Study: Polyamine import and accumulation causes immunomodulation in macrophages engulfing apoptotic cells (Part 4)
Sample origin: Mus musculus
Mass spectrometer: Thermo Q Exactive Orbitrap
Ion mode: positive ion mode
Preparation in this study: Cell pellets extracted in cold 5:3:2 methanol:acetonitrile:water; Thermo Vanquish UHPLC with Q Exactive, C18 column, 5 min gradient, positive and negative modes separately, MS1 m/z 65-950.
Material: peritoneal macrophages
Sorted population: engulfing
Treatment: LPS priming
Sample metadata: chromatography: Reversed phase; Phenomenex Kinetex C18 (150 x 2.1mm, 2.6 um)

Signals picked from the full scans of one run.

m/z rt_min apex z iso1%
118.035 0.58 4.1e5 - -
162.007 0.58 3.9e5 - -
157.974 0.58 3.4e5 - -
169.046 0.58 3.2e5 - -
119.037 0.58 2.9e5 - -
192.062 0.58 2.7e5 - -
188.000 0.58 2.1e5 - -
103.032 0.58 2.1e5 - -
276.026 0.58 1.9e5 - -
166.113 0.58 1.8e5 - -
138.108 0.58 1.8e5 - -
147.990 0.58 1.6e5 - -
253.010 0.58 1.5e5 - -
74.033 0.58 1.4e5 - -
196.039 0.58 1.3e5 - -
180.044 0.58 1.2e5 - -
132.975 0.58 1.2e5 - -
172.028 0.58 1.2e5 - -
143.011 0.58 1.1e5 - -
114.498 0.58 1.1e5 - -
186.018 0.58 1.0e5 - -
100.025 0.59 1.5e6 1 13
94.546 0.59 1.4e6 - -
141.051 0.59 1.2e6 1 10
94.547 0.59 8.0e5 - -
124.041 0.59 7.4e5 - -
152.036 0.59 7.0e5 - -
164.067 0.59 6.8e5 - -
82.014 0.59 4.7e5 - -
205.438 0.59 2.8e5 3 33
156.593 0.59 2.6e5 - -
161.029 0.59 2.6e5 - -
142.590 0.59 1.8e5 - -
239.966 0.59 1.8e5 - -
95.546 0.59 1.7e5 - -
141.006 0.59 1.5e5 - -
129.594 0.59 1.4e5 - -
93.602 0.59 1.2e5 - -
209.132 0.59 7.7e4 - -
73.532 0.59 9.9e5 - -
